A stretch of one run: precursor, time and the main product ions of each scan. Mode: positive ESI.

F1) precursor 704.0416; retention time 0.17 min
602.0223 → 4, 644.0102 → 100, 645.0126 → 19

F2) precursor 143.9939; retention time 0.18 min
81.9548 → 7, 84.9555 → 100, 85.9625 → 6, 98.9815 → 18,
102.9674 → 27, 116.9970 → 26, 120.9808 → 5, 121.9992 → 9,
122.0119 → 8, 125.9841 → 11, 134.9901 → 6, 135.0043 → 5,
143.9929 → 6

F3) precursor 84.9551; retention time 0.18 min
84.0424 → 3, 84.9551 → 100, 85.0818 → 4

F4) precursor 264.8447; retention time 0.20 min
104.1037 → 4, 112.8916 → 14, 122.0676 → 31, 122.9211 → 5,
136.0461 → 5, 152.0197 → 100, 153.0264 → 5, 163.0035 → 11,
195.9525 → 4, 196.8762 → 8, 211.9493 → 5, 238.0549 → 5,
263.1080 → 10

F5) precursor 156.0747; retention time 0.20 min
110.0683 → 68, 112.0484 → 3, 156.0751 → 100

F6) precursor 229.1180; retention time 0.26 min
98.9787 → 4, 110.0647 → 4, 114.0557 → 4, 132.0624 → 14,
138.0618 → 5, 159.9520 → 4, 166.0961 → 8, 168.1038 → 4,
169.0331 → 7, 187.0407 → 6, 201.1351 → 5, 210.0867 → 6,
213.0864 → 6, 229.1182 → 100

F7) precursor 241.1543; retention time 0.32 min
88.9633 → 2, 125.0588 → 2, 145.0470 → 3, 165.0660 → 2,
168.0848 → 2, 195.9685 → 2, 196.0798 → 11, 196.1248 → 3,
212.0067 → 2, 222.1042 → 2, 223.1231 → 2, 224.0543 → 2,
225.0156 → 2, 241.1529 → 100

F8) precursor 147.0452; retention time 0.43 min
86.0557 → 100, 86.0886 → 5, 87.0391 → 7, 87.0587 → 8,
119.0111 → 8, 128.0677 → 6, 128.9410 → 5, 130.0827 → 4,
147.0455 → 21

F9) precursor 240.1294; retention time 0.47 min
133.0129 → 65, 162.0640 → 37, 172.9554 → 49, 177.9587 → 40,
178.0831 → 44, 188.9216 → 53, 192.0300 → 77, 195.1111 → 67,
196.1118 → 39, 203.0014 → 54, 206.9972 → 49, 211.9373 → 65,
223.1110 → 100, 240.1283 → 75

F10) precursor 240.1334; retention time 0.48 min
84.0762 → 62, 122.0242 → 41, 155.9690 → 54, 160.0805 → 100,
189.0154 → 67, 219.1921 → 54, 223.0694 → 44, 223.0957 → 85,
223.9057 → 56, 224.1074 → 67

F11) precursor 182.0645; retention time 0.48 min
90.9423 → 52, 102.9673 → 44, 114.9676 → 39, 136.0521 → 35,
140.0581 → 68, 141.9559 → 70, 155.0553 → 50, 159.9675 → 43,
161.9774 → 68, 164.0410 → 37, 165.0375 → 100, 166.0554 → 59

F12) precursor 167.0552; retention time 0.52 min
84.9546 → 11, 102.9692 → 8, 121.0054 → 7, 124.0344 → 7,
146.0087 → 8, 148.0099 → 9, 148.0353 → 26, 149.0091 → 7,
149.0419 → 7, 149.0649 → 5, 149.0904 → 8, 150.0318 → 11,
151.0708 → 9, 167.0551 → 100

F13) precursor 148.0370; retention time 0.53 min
81.0263 → 4, 120.0399 → 12, 121.0201 → 4, 129.0060 → 3,
131.0322 → 4, 144.9877 → 4, 148.0375 → 100

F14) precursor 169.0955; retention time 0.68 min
96.0599 → 6, 98.0606 → 7, 123.0353 → 5, 123.0753 → 6,
151.1095 → 7, 152.0154 → 5, 152.9498 → 5, 158.0243 → 6,
158.0430 → 9, 169.0950 → 100

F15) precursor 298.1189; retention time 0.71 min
166.0235 → 7, 166.0694 → 100, 167.0768 → 11, 169.1343 → 10,
171.1114 → 6, 218.0429 → 8, 219.2118 → 8, 235.0729 → 8,
252.9458 → 7, 255.9534 → 7, 256.0465 → 8, 265.1331 → 9,
275.0050 → 6, 298.1201 → 7

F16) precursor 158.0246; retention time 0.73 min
78.9920 → 4, 106.9859 → 15, 112.0708 → 5, 124.9985 → 17,
127.0119 → 6, 128.9418 → 11, 138.9989 → 6, 146.9572 → 9,
153.9591 → 4, 158.0250 → 100

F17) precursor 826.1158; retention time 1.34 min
188.0678 → 28, 205.0987 → 13, 278.8598 → 5, 284.8650 → 6,
296.8637 → 6, 334.9588 → 6, 476.0374 → 10, 520.7814 → 6,
531.9510 → 6, 622.0254 → 100, 623.0334 → 14, 677.7597 → 6,
698.7549 → 6, 730.9568 → 6

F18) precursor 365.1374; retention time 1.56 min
133.0758 → 7, 172.9687 → 8, 201.8846 → 8, 258.9904 → 10,
266.0413 → 5, 285.9513 → 9, 365.1393 → 100

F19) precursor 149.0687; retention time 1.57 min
97.0018 → 88, 121.0231 → 100, 130.9629 → 83, 132.0395 → 96,
137.0299 → 67, 139.0208 → 96, 144.9425 → 92

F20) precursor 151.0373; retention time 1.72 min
88.0122 → 7, 95.0444 → 12, 106.0364 → 7, 122.0179 → 8,
132.0043 → 15, 151.0370 → 100

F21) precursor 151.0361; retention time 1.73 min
106.0319 → 10, 109.0336 → 12, 118.0071 → 11, 122.0132 → 12,
128.0157 → 6, 131.9989 → 7, 151.0344 → 100

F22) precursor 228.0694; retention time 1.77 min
125.9845 → 11, 146.9481 → 9, 149.0536 → 8, 150.0591 → 8,
151.0198 → 9, 151.0539 → 8, 163.9395 → 24, 179.9207 → 7,
180.0593 → 9, 181.0730 → 15, 181.9512 → 6, 186.9769 → 8,
204.9496 → 10, 228.0685 → 100

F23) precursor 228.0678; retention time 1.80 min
149.0560 → 2, 150.0531 → 13, 152.0437 → 2, 153.0178 → 2,
180.0661 → 3, 181.0590 → 3, 181.1331 → 2, 184.9723 → 2,
185.9189 → 3, 198.0720 → 8, 199.0763 → 3, 204.9706 → 3,
206.9514 → 2, 228.0679 → 100

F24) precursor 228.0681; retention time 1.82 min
122.0590 → 6, 141.0753 → 2, 150.0544 → 5, 150.9740 → 2,
161.0086 → 2, 162.0545 → 1, 180.9263 → 2, 181.0747 → 5,
186.9110 → 2, 186.9511 → 3, 191.0715 → 1, 198.0753 → 12,
204.9636 → 4, 228.0698 → 100

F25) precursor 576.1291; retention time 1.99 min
180.0643 → 12, 210.0411 → 5, 236.0217 → 9, 254.0325 → 9,
345.1113 → 5, 397.0721 → 35, 398.0728 → 4, 399.0852 → 4,
415.0825 → 100, 416.0856 → 17

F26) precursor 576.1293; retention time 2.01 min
174.0201 → 5, 180.0647 → 9, 192.0342 → 6, 218.0109 → 6,
236.0233 → 16, 254.0326 → 20, 327.1000 → 6, 353.0815 → 5,
371.0926 → 8, 397.0720 → 45, 398.0768 → 8, 415.0812 → 100,
416.0844 → 17, 417.0905 → 5

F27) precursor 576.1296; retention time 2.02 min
192.0302 → 9, 210.0414 → 6, 218.0139 → 6, 236.0247 → 12,
254.0321 → 14, 345.1117 → 7, 397.0729 → 42, 398.0700 → 8,
415.0802 → 100, 416.0868 → 30

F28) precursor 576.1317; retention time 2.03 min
180.0664 → 9, 192.0333 → 18, 218.0135 → 6, 237.0395 → 5,
254.0307 → 19, 255.0345 → 5, 327.1024 → 16, 345.1190 → 5,
397.0731 → 47, 398.0776 → 9, 398.1077 → 6, 415.0837 → 100,
416.0873 → 17, 417.0869 → 7

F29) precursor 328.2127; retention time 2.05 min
85.0229 → 10, 106.0448 → 8, 139.0991 → 9, 152.0731 → 12,
167.1031 → 24, 195.0369 → 10, 225.1231 → 6, 231.9993 → 7,
233.0811 → 6, 251.1221 → 10, 252.1509 → 7, 269.1318 → 5,
313.1611 → 7, 328.2096 → 100

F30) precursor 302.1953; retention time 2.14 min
123.0801 → 36, 135.0464 → 37, 136.0551 → 79, 136.0722 → 100,
137.0782 → 33, 139.0706 → 75, 168.0489 → 100, 213.0601 → 31,
230.8718 → 39, 243.0069 → 37, 243.1209 → 61, 248.9899 → 36,
278.0107 → 36, 302.1929 → 51

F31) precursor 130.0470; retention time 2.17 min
83.0550 → 2, 84.0392 → 34, 85.0406 → 2, 130.0469 → 100

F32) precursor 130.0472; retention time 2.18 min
83.0568 → 3, 84.0398 → 40, 85.0438 → 3, 130.0477 → 100

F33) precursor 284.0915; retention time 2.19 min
91.0509 → 100, 159.0378 → 31, 169.0601 → 32, 179.0794 → 24,
201.0385 → 24, 206.0531 → 24, 217.0343 → 24, 221.0403 → 26,
225.0694 → 26, 259.0771 → 56, 269.9377 → 24, 270.0695 → 38,
275.0693 → 27, 277.0864 → 81

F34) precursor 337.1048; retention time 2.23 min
108.0587 → 2, 124.9865 → 2, 131.0303 → 1, 162.0514 → 12,
163.0352 → 1, 163.0552 → 2, 179.0927 → 1, 215.0683 → 1,
235.0332 → 1, 254.0269 → 2, 292.9573 → 2, 319.1204 → 2,
331.1235 → 1, 337.1047 → 100

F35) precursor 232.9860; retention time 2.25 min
75.0044 → 14, 106.9852 → 23, 120.0122 → 20, 123.0669 → 14,
135.0043 → 13, 138.0930 → 15, 153.0255 → 22, 173.0575 → 16,
179.0264 → 25, 180.0224 → 12, 203.0657 → 19, 205.0757 → 16,
229.0427 → 15, 232.9833 → 100

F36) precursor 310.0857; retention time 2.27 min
130.0477 → 20, 181.0419 → 100, 182.0451 → 12, 183.0420 → 5,
280.9996 → 5, 310.0841 → 20

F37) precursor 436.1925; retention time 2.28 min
148.0570 → 8, 173.0865 → 6, 201.1285 → 18, 209.9928 → 8,
227.1433 → 9, 232.9834 → 21, 258.1832 → 6, 260.1636 → 17,
261.0938 → 11, 280.0765 → 6, 332.0923 → 8, 340.0683 → 7,
434.2253 → 13, 436.1962 → 100

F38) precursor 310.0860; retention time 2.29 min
130.0475 → 27, 181.0417 → 100, 182.0401 → 8, 244.9776 → 6,
280.9969 → 11, 299.0101 → 5, 310.0849 → 27

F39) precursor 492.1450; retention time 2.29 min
135.0541 → 3, 150.0846 → 5, 182.0575 → 14, 201.0889 → 3,
316.0547 → 3, 316.1120 → 62, 317.1139 → 8, 318.1100 → 4,
319.1326 → 3, 333.9556 → 3, 492.1470 → 100

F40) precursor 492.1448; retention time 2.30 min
120.0796 → 6, 135.0492 → 7, 182.0601 → 10, 264.8706 → 4,
267.0966 → 5, 316.1178 → 41, 317.1339 → 15, 359.8560 → 4,
368.0603 → 4, 403.4264 → 4, 412.9864 → 4, 433.0410 → 5,
453.1244 → 5, 492.1459 → 100

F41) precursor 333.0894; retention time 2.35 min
85.0246 → 7, 105.0264 → 7, 109.0964 → 8, 145.0628 → 9,
149.0568 → 100, 153.0867 → 7, 154.0881 → 8, 158.0875 → 7,
210.0121 → 13, 230.0738 → 8, 253.1221 → 8, 268.1066 → 11,
285.1054 → 11, 327.1193 → 13

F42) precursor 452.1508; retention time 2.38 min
149.0818 → 5, 152.0875 → 13, 153.0903 → 3, 165.0959 → 5,
285.1418 → 26, 286.1468 → 5, 299.1578 → 4, 300.1675 → 60,
301.1687 → 10, 331.1314 → 21, 332.1324 → 6, 452.1511 → 100

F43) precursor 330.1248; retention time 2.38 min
148.8353 → 19, 149.0565 → 100, 150.0905 → 31, 198.0654 → 19,
226.0012 → 17, 239.1428 → 18, 240.1168 → 18, 252.0970 → 16,
254.1062 → 16, 258.1358 → 22, 268.1101 → 24, 314.0958 → 33,
328.1464 → 21, 330.1214 → 75

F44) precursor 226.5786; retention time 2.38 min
76.0151 → 8, 120.0769 → 11, 121.0106 → 8, 122.0244 → 16,
123.0314 → 12, 136.0737 → 7, 149.0826 → 13, 150.0875 → 32,
151.0735 → 8, 152.0883 → 20, 152.9894 → 12, 166.0661 → 100,
181.0396 → 28, 182.0470 → 34

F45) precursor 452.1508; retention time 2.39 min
149.0852 → 3, 152.0880 → 13, 165.0969 → 10, 270.1486 → 2,
271.1637 → 4, 282.1539 → 3, 284.1385 → 3, 285.1432 → 31,
286.1440 → 3, 300.1656 → 53, 300.7781 → 3, 301.1684 → 9,
331.1310 → 19, 452.1491 → 100

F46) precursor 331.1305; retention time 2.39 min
137.0568 → 8, 149.0584 → 89, 150.0622 → 6, 152.0564 → 6,
180.0342 → 15, 181.0436 → 9, 199.1452 → 8, 201.1232 → 8,
257.1296 → 7, 284.1632 → 9, 285.1477 → 7, 314.0950 → 100,
315.0969 → 10, 331.1266 → 44

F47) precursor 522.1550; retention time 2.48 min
152.0540 → 7, 166.0854 → 16, 198.0582 → 18, 282.1316 → 10,
285.1303 → 7, 309.0576 → 9, 314.1514 → 8, 331.1251 → 11,
346.1227 → 35, 347.1446 → 10, 374.0926 → 22, 520.1039 → 9,
520.1406 → 18, 522.1583 → 100

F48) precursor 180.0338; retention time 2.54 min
122.0620 → 6, 123.0434 → 4, 132.0860 → 3, 137.0717 → 3,
139.0625 → 3, 150.0514 → 5, 162.1839 → 4, 163.0614 → 4,
164.0605 → 5, 165.0110 → 30, 166.0151 → 8, 168.0679 → 5,
177.1082 → 5, 180.0343 → 100

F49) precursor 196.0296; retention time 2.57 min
137.0534 → 7, 138.0527 → 4, 149.0925 → 4, 154.9376 → 14,
154.9680 → 4, 163.1274 → 7, 164.0627 → 6, 169.0114 → 7,
172.9442 → 4, 177.9982 → 4, 179.0228 → 6, 180.0105 → 5,
196.0286 → 100

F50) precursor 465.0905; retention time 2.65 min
266.0921 → 41, 282.0897 → 18, 286.2017 → 26, 287.1235 → 47,
288.1190 → 13, 289.1371 → 20, 295.0946 → 100, 296.0929 → 12,
313.1071 → 90, 326.0646 → 15, 344.0693 → 48, 345.0824 → 19,
463.1587 → 17, 465.0962 → 79

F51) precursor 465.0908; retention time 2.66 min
151.1112 → 7, 266.0901 → 7, 282.0883 → 10, 287.1295 → 44,
295.0960 → 34, 299.1013 → 11, 313.1065 → 43, 314.1081 → 8,
326.0595 → 15, 344.0707 → 46, 345.0640 → 9, 462.2399 → 31,
463.1658 → 14, 465.0898 → 100

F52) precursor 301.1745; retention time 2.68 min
133.1019 → 4, 173.0909 → 3, 204.0179 → 2, 217.1604 → 4,
221.1479 → 3, 225.1027 → 4, 240.0876 → 3, 257.0835 → 3,
258.2525 → 3, 271.1181 → 5, 286.1529 → 14, 299.1008 → 3,
299.1559 → 5, 301.1740 → 100

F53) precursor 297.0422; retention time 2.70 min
170.0685 → 9, 171.0788 → 63, 172.0846 → 18, 187.0820 → 7,
209.0093 → 6, 211.0438 → 7, 216.0352 → 8, 251.0352 → 100,
251.1767 → 7, 252.0374 → 21, 253.0333 → 18, 283.1313 → 8,
289.0722 → 7, 295.1671 → 9

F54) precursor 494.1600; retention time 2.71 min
149.0822 → 10, 152.0869 → 21, 165.0931 → 13, 171.0847 → 9,
199.0143 → 9, 240.1501 → 10, 285.1454 → 22, 286.1483 → 9,
300.1684 → 100, 301.1737 → 11, 302.1729 → 17, 449.1811 → 11,
492.1677 → 9, 494.1529 → 69

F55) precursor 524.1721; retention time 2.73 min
152.0863 → 9, 165.0936 → 5, 165.1148 → 4, 228.0621 → 4,
275.0142 → 3, 285.1424 → 43, 286.1371 → 5, 299.1623 → 8,
300.1646 → 66, 301.1694 → 14, 302.1404 → 5, 333.1227 → 4,
522.1094 → 5, 524.1711 → 100

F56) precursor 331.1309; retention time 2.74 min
139.0743 → 4, 149.0583 → 68, 150.0858 → 6, 182.0656 → 8,
195.0756 → 4, 208.0603 → 5, 285.9896 → 5, 297.1400 → 7,
298.1190 → 6, 298.1536 → 10, 316.0857 → 5, 316.1111 → 7,
317.1072 → 5, 331.1312 → 100

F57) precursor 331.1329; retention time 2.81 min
85.0236 → 4, 99.0044 → 5, 108.0838 → 4, 109.0645 → 6,
149.0578 → 60, 252.9247 → 5, 272.0533 → 6, 286.0341 → 4,
289.1185 → 4, 290.1029 → 5, 307.2122 → 4, 329.1105 → 4,
329.1493 → 4, 331.1294 → 100

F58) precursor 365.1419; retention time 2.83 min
122.0967 → 8, 123.0961 → 8, 141.0175 → 7, 150.0887 → 31,
152.0871 → 46, 153.0962 → 7, 167.0910 → 22, 168.1011 → 23,
184.1000 → 26, 197.0372 → 9, 214.0568 → 12, 215.0646 → 7,
243.0587 → 8, 365.1381 → 100

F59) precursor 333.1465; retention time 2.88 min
136.0712 → 5, 149.0576 → 15, 150.0896 → 9, 151.0953 → 7,
152.0880 → 20, 168.1013 → 4, 182.0621 → 42, 183.0636 → 8,
184.0574 → 4, 300.1684 → 13, 301.1669 → 4, 331.1264 → 6,
331.2189 → 3, 333.1456 → 100

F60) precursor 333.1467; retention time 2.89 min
120.0791 → 5, 149.0574 → 15, 150.0616 → 3, 150.0877 → 11,
151.0957 → 4, 152.0893 → 8, 168.1005 → 4, 182.0629 → 26,
183.0662 → 3, 299.1556 → 2, 300.1641 → 5, 331.1312 → 20,
331.2293 → 2, 333.1459 → 100

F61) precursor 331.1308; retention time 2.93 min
109.0982 → 5, 127.1086 → 12, 136.0693 → 4, 144.1022 → 5,
149.0587 → 51, 150.0983 → 5, 165.0238 → 4, 182.0638 → 5,
207.1426 → 4, 255.1291 → 7, 271.1552 → 5, 272.1537 → 10,
317.1168 → 4, 331.1304 → 100

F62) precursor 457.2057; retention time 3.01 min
99.0782 → 6, 159.0282 → 7, 173.1537 → 8, 217.1544 → 9,
248.1760 → 6, 264.2135 → 8, 265.1607 → 9, 275.2203 → 6,
275.3275 → 7, 281.1277 → 6, 281.1722 → 100, 282.1812 → 13,
417.0359 → 6, 437.9797 → 5

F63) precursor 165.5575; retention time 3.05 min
106.0351 → 85, 125.0559 → 82, 151.0261 → 64, 156.0509 → 100

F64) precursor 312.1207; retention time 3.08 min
85.0237 → 34, 121.0961 → 14, 122.1002 → 10, 123.1132 → 18,
149.0574 → 22, 149.0974 → 7, 150.0935 → 10, 236.1206 → 11,
251.1252 → 17, 253.1447 → 23, 258.0745 → 8, 295.1551 → 7,
310.2005 → 97, 312.1202 → 100

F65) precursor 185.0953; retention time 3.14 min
107.0303 → 7, 114.0252 → 4, 119.9949 → 5, 143.9855 → 4,
145.0978 → 15, 152.0582 → 6, 163.1143 → 35, 165.9759 → 5,
173.1163 → 8, 181.1292 → 4, 185.0954 → 100

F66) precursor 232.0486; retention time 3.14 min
185.0949 → 100, 186.0979 → 14

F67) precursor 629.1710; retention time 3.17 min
185.0987 → 14, 231.1006 → 39, 232.1061 → 5, 250.0759 → 88,
259.0790 → 38, 329.0971 → 7, 338.0902 → 64, 339.0918 → 10,
340.0943 → 10, 357.0542 → 5, 426.1097 → 100, 427.1082 → 5,
463.0927 → 5, 517.1594 → 7

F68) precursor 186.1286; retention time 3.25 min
75.0215 → 12, 84.9551 → 6, 85.0268 → 6, 127.0915 → 35,
144.9902 → 11, 145.0285 → 14, 145.1011 → 33, 145.9292 → 10,
163.1133 → 100, 163.1441 → 9, 164.1165 → 13, 172.0715 → 10,
181.1257 → 68, 186.1284 → 7

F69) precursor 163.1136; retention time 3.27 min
95.0039 → 38, 105.0298 → 41, 107.0486 → 49, 127.0896 → 43,
128.0486 → 44, 137.9667 → 31, 139.0712 → 31, 140.0566 → 90,
149.0609 → 38, 160.0674 → 100, 161.0541 → 46, 163.1118 → 34

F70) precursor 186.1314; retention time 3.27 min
77.0003 → 4, 79.0181 → 5, 86.9503 → 6, 117.0677 → 8,
127.0876 → 7, 149.0043 → 5, 153.0291 → 5, 163.1138 → 100,
165.1084 → 8, 170.0490 → 5, 171.0954 → 5, 181.0170 → 8,
181.1188 → 17, 181.9529 → 9

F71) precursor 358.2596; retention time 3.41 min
137.1216 → 6, 155.1493 → 16, 156.1358 → 5, 247.9340 → 8,
275.9151 → 6, 281.0459 → 7, 291.0019 → 7, 299.1696 → 5,
305.8801 → 10, 316.9884 → 8, 334.1739 → 6, 337.0583 → 5,
356.2806 → 5, 358.2638 → 100

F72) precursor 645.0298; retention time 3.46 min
136.9732 → 62, 185.1407 → 100, 346.0388 → 73, 418.1622 → 58,
418.3103 → 97, 436.9900 → 65, 450.3195 → 65, 457.8784 → 68,
489.2376 → 60, 500.7785 → 62, 504.8162 → 58, 506.0058 → 58,
559.8692 → 58, 643.0443 → 58

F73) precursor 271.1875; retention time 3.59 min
159.0134 → 6, 201.0343 → 7, 230.9462 → 9, 233.0878 → 7,
264.9707 → 11, 269.1423 → 5, 271.1890 → 100

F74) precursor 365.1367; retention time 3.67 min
214.9229 → 6, 224.9511 → 14, 253.0249 → 9, 312.9095 → 10,
313.1277 → 7, 347.2879 → 5, 365.1383 → 100

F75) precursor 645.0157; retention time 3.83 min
333.1662 → 31, 337.1042 → 100, 346.9578 → 39, 400.2285 → 23,
462.8182 → 24, 466.8427 → 36, 487.3478 → 28, 515.0004 → 27,
546.0450 → 40, 561.0139 → 28, 582.0444 → 40, 601.0440 → 51,
625.0508 → 57, 645.0234 → 49

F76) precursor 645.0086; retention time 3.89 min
250.0422 → 61, 352.0296 → 73, 365.3957 → 70, 414.7818 → 61,
422.7449 → 76, 440.8498 → 70, 478.9695 → 79, 500.8241 → 79,
503.0380 → 61, 531.3977 → 100, 544.5223 → 100, 547.1605 → 70,
602.0249 → 70, 614.0235 → 64

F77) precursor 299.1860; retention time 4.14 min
141.0839 → 5, 191.9688 → 4, 238.8893 → 5, 239.1170 → 5,
251.1449 → 4, 253.1704 → 6, 256.9761 → 4, 261.2225 → 4,
276.8639 → 5, 278.8608 → 4, 281.9873 → 4, 283.9034 → 7,
299.1827 → 100

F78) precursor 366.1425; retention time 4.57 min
76.9999 → 29, 224.8894 → 27, 256.9873 → 31, 269.0221 → 28,
303.9047 → 40, 304.9057 → 33, 305.1754 → 28, 311.9835 → 45,
323.8624 → 21, 325.1481 → 23, 337.0011 → 31, 366.1400 → 100

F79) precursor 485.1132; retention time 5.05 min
137.0454 → 6, 142.9454 → 6, 214.9144 → 6, 225.0596 → 7,
269.0100 → 6, 283.1711 → 7, 299.0996 → 7, 363.1596 → 6,
432.0411 → 7, 439.9175 → 6, 445.1506 → 6, 468.4223 → 6,
482.5244 → 8, 485.1170 → 100

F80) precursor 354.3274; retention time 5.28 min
87.0235 → 7, 95.0116 → 10, 103.0545 → 8, 125.1279 → 8,
147.0823 → 8, 169.1964 → 8, 197.1896 → 10, 295.2866 → 8,
313.2644 → 8, 313.2964 → 26, 331.3031 → 100, 332.3076 → 21,
332.3401 → 12, 349.3134 → 12

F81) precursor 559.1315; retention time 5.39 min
194.0421 → 2, 221.0801 → 3, 223.0610 → 3, 284.0322 → 2,
299.0599 → 4, 302.0569 → 4, 355.0764 → 3, 356.0657 → 5,
357.0851 → 4, 358.0829 → 3, 372.1095 → 5, 373.0975 → 4,
535.9436 → 2, 559.1324 → 100

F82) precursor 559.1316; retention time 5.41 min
223.0601 → 2, 224.0620 → 2, 225.0587 → 4, 286.0123 → 2,
298.0764 → 2, 300.0850 → 2, 301.0616 → 2, 356.0736 → 4,
357.0704 → 5, 358.0642 → 3, 371.1039 → 5, 372.1003 → 3,
373.1043 → 6, 559.1329 → 100

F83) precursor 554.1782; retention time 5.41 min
223.0638 → 100, 266.9977 → 18, 281.0545 → 14, 285.0099 → 17,
298.0796 → 13, 299.0589 → 37, 300.0684 → 12, 355.0699 → 58,
356.0723 → 23, 357.0695 → 15, 371.1018 → 98, 372.1028 → 32,
373.0987 → 22, 551.6324 → 26

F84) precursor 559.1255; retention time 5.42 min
190.8960 → 43, 219.1522 → 40, 224.0341 → 40, 225.0636 → 35,
233.0344 → 38, 326.9525 → 33, 353.2340 → 36, 357.0769 → 59,
358.0661 → 70, 372.0983 → 38, 373.0967 → 100, 405.3780 → 49,
413.1816 → 40, 532.8924 → 36

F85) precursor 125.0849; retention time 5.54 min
115.9613 → 100

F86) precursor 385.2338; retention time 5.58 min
80.9446 → 6, 121.0990 → 6, 216.9262 → 12, 237.1029 → 7,
242.1683 → 8, 246.0771 → 7, 324.0785 → 9, 336.8979 → 8,
338.3374 → 22, 370.1611 → 7, 380.8221 → 5, 383.2340 → 7,
383.2899 → 16, 385.2372 → 100

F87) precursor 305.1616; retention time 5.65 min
80.9420 → 7, 218.9030 → 10, 219.8892 → 7, 225.8985 → 11,
236.9082 → 8, 237.8942 → 13, 244.8931 → 11, 264.1313 → 11,
264.8907 → 8, 281.8871 → 8, 288.1845 → 7, 293.1835 → 10,
303.1582 → 7, 305.1594 → 100

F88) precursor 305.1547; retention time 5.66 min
164.9202 → 8, 225.1649 → 8, 226.8844 → 8, 236.8775 → 7,
246.8703 → 9, 248.1355 → 7, 250.8932 → 7, 264.8816 → 13,
268.8984 → 7, 280.9020 → 19, 288.1537 → 8, 288.9632 → 7,
303.1252 → 8, 305.1586 → 100

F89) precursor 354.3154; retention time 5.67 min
76.9981 → 6, 89.0373 → 7, 117.0678 → 9, 131.0826 → 6,
147.0802 → 16, 149.1050 → 7, 175.1130 → 7, 310.9389 → 5,
313.2939 → 31, 314.3097 → 9, 331.3040 → 100, 332.3075 → 26,
351.8431 → 6, 354.3192 → 42

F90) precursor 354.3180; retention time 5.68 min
95.0217 → 7, 131.0782 → 9, 132.0874 → 11, 135.0767 → 8,
147.0798 → 20, 288.9776 → 9, 295.2790 → 9, 297.0250 → 7,
313.2932 → 31, 331.3018 → 100, 332.3188 → 27, 333.2908 → 11,
352.3504 → 8, 354.3128 → 42

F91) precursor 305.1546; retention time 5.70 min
155.9531 → 5, 166.1506 → 5, 193.9967 → 4, 211.8776 → 4,
218.8857 → 7, 234.8880 → 4, 236.8891 → 4, 252.8979 → 6,
258.1888 → 4, 272.8931 → 3, 280.8978 → 14, 298.9143 → 4,
303.1335 → 14, 305.1573 → 100

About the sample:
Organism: Homo sapiens
Mass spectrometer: maXis
Clinical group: healthy
Material: urine
Dataset: DrugMetabolism
MassIVE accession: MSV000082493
